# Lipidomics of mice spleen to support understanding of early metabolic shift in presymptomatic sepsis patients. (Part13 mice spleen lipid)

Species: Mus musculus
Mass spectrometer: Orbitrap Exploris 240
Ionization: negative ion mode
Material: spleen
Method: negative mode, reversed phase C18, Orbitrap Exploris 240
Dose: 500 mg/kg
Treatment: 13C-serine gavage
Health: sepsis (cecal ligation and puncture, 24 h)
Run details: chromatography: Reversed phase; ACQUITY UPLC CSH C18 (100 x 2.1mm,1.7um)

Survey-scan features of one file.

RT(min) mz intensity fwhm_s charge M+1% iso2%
2.94 812.034 2.6e5 8 - - -
2.94 570.846 2.4e5 12 - - -
2.94 1332.208 2.0e5 7 1 87 -
2.94 769.047 2.0e5 7 - - -
2.94 753.044 2.0e5 5 - - -
2.94 638.834 1.9e5 9 - - -
2.94 756.036 1.9e5 5 - - -
2.94 1369.213 1.7e5 5 - - -
2.95 225.025 7.4e5 6 - - -
2.95 317.072 5.7e5 5 - - -
2.95 741.135 3.5e5 7 - - -
2.95 697.127 3.4e5 8 - - -
2.95 758.072 2.9e5 8 - - -
2.95 201.071 2.9e5 7 - - -
2.95 634.153 2.8e5 4 - - -
2.95 285.065 2.6e5 5 - - -
2.95 731.118 1.9e5 7 - - -
2.95 521.082 1.6e5 7 - - -
2.96 804.058 4.6e5 8 1 57 -
2.96 822.064 2.8e5 6 1 80 -
2.97 795.031 4.5e5 9 - - -
2.97 776.105 4.3e5 8 - - -
2.97 732.023 3.4e5 8 - - -
2.97 741.012 2.4e5 8 - - -
2.97 798.026 2.3e5 9 - - -
2.98 793.110 3.7e5 9 - - -
2.98 655.068 3.5e5 6 1 65 50
2.98 673.150 1.8e5 5 - - -
2.99 767.154 2.7e5 8 1 63 -
2.99 750.043 2.7e5 9 1 56 -
3.00 745.115 7.8e5 7 1 61 58
3.00 991.419 4.2e5 3 1 76 62
3.00 711.072 2.9e5 7 1 55 38
3.01 518.142 9.9e5 4 1 25 85
3.01 631.078 3.7e5 5 1 42 60
3.01 522.136 3.4e5 3 1 17 -
3.01 954.281 3.2e5 5 1 81 75
3.01 729.995 1.8e5 4 - - -
3.02 502.223 5.7e5 4 1 28 -
3.02 445.275 3.2e5 5 - - -
3.02 486.159 3.2e5 3 1 18 -
3.02 505.172 2.7e5 4 1 29 -
3.02 935.356 2.3e5 7 1 85 57
3.02 709.096 1.7e5 3 1 62 -
3.02 480.170 1.7e5 5 - - -
3.02 457.297 1.6e5 4 - - -
3.02 964.310 1.6e5 5 - - -
3.02 570.211 1.6e5 5 - - -
3.03 492.194 1.0e6 5 1 26 27
3.03 473.270 7.3e5 5 1 25 -
3.03 505.051 4.4e5 5 1 52 31
3.03 791.123 2.5e5 3 1 79 -
3.04 373.045 5.1e5 5 - - -
3.04 299.026 2.9e5 5 - - -
3.04 421.226 2.8e5 4 - - -
3.04 467.190 2.0e5 5 1 22 -
3.04 476.085 1.9e5 5 1 26 64
3.05 416.074 9.3e5 5 1 18 90
3.05 641.107 9.0e5 4 1 57 38
3.05 355.158 3.9e5 4 1 38 -
3.05 384.161 2.8e5 6 1 35 -
3.05 374.132 2.8e5 5 1 27 28
3.05 420.068 2.6e5 5 - - -
3.05 426.103 2.5e5 4 1 24 62
3.09 205.840 2.1e5 8 - - -
3.09 207.837 2.0e5 7 - - -
3.10 735.019 8.1e5 3 - - -
3.10 210.950 4.7e5 9 - - -
3.10 219.845 4.4e5 7 - - -
3.10 651.101 2.9e5 2 - - -
3.10 221.842 2.7e5 6 - - -
3.10 299.002 1.9e5 4 - - -
3.10 341.049 1.8e5 3 - - -
3.10 215.868 1.8e5 7 - - -
3.11 493.242 3.0e5 7 1 27 -
3.11 571.111 1.9e5 2 1 43 63
3.12 522.136 5.5e5 2 - - -
3.12 486.159 3.1e5 3 - - -
3.12 541.148 2.2e5 2 - - -
3.12 505.171 2.0e5 2 - - -
3.12 298.047 1.8e5 5 - - -
3.13 655.068 8.7e5 4 1 63 51
3.13 249.978 2.7e5 15 - - -
3.13 224.027 2.2e5 5 - - -
3.13 225.025 1.7e5 4 - - -
3.14 772.453 3.0e5 4 1 59 -
3.14 768.156 2.0e5 6 - - -
3.15 421.226 1.4e6 5 1 19 6
3.15 297.153 9.0e5 5 1 17 -
3.15 791.583 6.6e5 3 1 47 14
3.15 403.306 5.6e5 3 1 22 -
3.15 277.184 5.0e5 5 1 18 -
3.15 291.200 4.3e5 5 1 14 -
3.15 293.179 3.6e5 5 - - -
3.15 570.211 3.3e5 6 1 36 -
3.15 281.248 3.1e5 3 - - -
3.15 523.252 2.9e5 6 1 32 -
3.15 305.215 2.6e5 4 - - -
3.15 310.931 2.3e5 45 - - -
3.15 843.489 2.1e5 3 - - -
3.15 353.200 1.9e5 4 - - -
3.15 1081.903 1.9e5 3 1 70 -
3.15 840.488 1.6e5 3 - - -
3.15 1005.498 1.5e5 4 1 44 -
3.15 790.586 1.5e5 3 - - -
3.16 339.200 1.2e6 5 1 20 -
3.16 808.573 9.6e5 4 1 47 14
3.16 502.223 7.4e5 5 1 34 6
3.16 457.226 6.8e5 5 1 28 -
3.16 265.148 5.5e5 5 1 16 -
3.16 632.181 4.6e5 5 1 36 -
3.16 717.105 4.6e5 5 1 56 44
3.16 700.168 4.5e5 6 1 30 -
3.16 731.065 4.4e5 5 1 59 54
3.16 440.888 4.1e5 9 - - -
3.16 288.936 4.0e5 22 1 14 20
3.16 445.275 3.6e5 6 1 35 -
3.16 309.174 3.1e5 5 - - -
3.16 457.298 3.0e5 6 1 30 -
3.16 1470.181 2.9e5 3 1 69 -
3.16 739.566 2.8e5 4 1 40 -
3.16 807.577 2.4e5 3 - - -
3.16 248.900 2.4e5 6 - - -
3.16 781.556 1.9e5 3 1 65 56
3.16 841.489 1.9e5 3 1 75 -
3.16 603.228 1.8e5 5 - - -
3.16 821.116 1.8e5 4 - - -
3.16 320.886 1.6e5 14 - - -
3.16 822.117 1.5e5 3 1 59 -
3.18 541.257 2.3e5 6 1 35 -
3.18 625.166 1.8e5 4 1 39 -
3.19 584.139 7.3e5 8 - - -
3.19 371.066 5.7e5 5 1 26 16
3.19 597.079 4.6e5 4 1 61 50
3.20 492.194 7.2e5 7 - - -
3.20 299.026 4.6e5 6 1 22 20
3.20 494.191 2.1e5 8 - - -
3.20 519.104 2.1e5 5 - - -
3.20 669.119 1.5e5 4 - - -
3.21 522.136 8.6e5 3 1 27 -
3.21 486.159 3.6e5 3 - - -
3.21 505.172 2.7e5 3 - - -
3.21 543.145 2.7e5 3 - - -
3.21 480.170 2.4e5 3 - - -
3.21 221.025 2.4e5 45 - - -
3.22 493.242 3.8e5 4 1 25 -
3.22 541.148 3.5e5 3 - - -
3.22 754.076 3.1e5 3 1 55 -
3.22 709.096 3.0e5 3 - - -
3.22 785.092 2.6e5 3 1 60 -
3.22 757.076 2.4e5 3 - - -
3.23 684.060 7.6e5 4 1 56 56
3.23 299.002 2.3e5 31 - - -
3.23 205.840 1.7e5 3 - - -
3.24 710.050 1.4e6 3 1 58 44
3.24 676.028 5.9e5 4 1 39 25
3.24 463.095 5.4e5 4 - - -
3.24 593.123 3.5e5 5 - - -
3.24 589.070 2.2e5 3 - - -
3.24 465.093 2.0e5 3 - - -
3.25 737.992 1.4e6 3 1 49 35
3.25 735.996 1.1e6 3 1 69 -
3.25 567.088 7.3e5 4 - - -
3.25 1225.271 6.2e5 3 - - -
3.25 1223.272 5.0e5 3 - - -
3.25 568.089 4.7e5 3 1 45 -
3.25 670.112 3.4e5 3 - - -
3.25 585.137 2.7e5 8 - - -
3.26 203.087 8.9e5 4 - - -
3.26 1200.189 4.2e5 3 1 82 83
3.26 203.074 3.8e5 4 - - -
3.26 594.123 2.3e5 5 - - -
3.26 227.492 2.1e5 4 - - -
3.26 698.024 2.1e5 3 - - -
3.26 201.071 1.9e5 5 - - -
3.27 1124.188 1.4e6 3 1 102 97
3.27 598.130 1.1e6 4 1 57 36
3.27 607.137 1.0e6 4 1 45 36
3.27 720.010 6.0e5 5 1 66 72
3.27 491.090 5.0e5 4 1 35 -
3.27 730.039 4.2e5 5 1 57 37
3.27 625.030 3.8e5 4 1 54 65
3.27 658.004 3.8e5 5 - - -
3.27 659.005 3.0e5 3 - - -
3.27 701.084 2.6e5 4 1 71 -
3.27 462.116 2.1e5 12 - - -
3.27 637.133 2.0e5 5 - - -
3.27 513.072 1.9e5 4 - - -
3.27 695.975 1.9e5 4 - - -
3.27 694.110 1.9e5 4 - - -
3.27 695.110 1.8e5 4 - - -
3.27 956.296 1.5e5 5 - - -
3.27 227.496 1.5e5 6 - - -
3.28 649.130 1.3e6 4 1 46 -
3.28 668.033 8.7e5 5 1 48 -
3.28 693.034 7.5e5 4 1 52 39
3.28 683.006 6.5e5 4 1 65 70
3.28 678.061 3.8e5 5 - - -
3.28 623.109 3.7e5 5 1 55 97
3.28 719.091 2.6e5 5 - - -
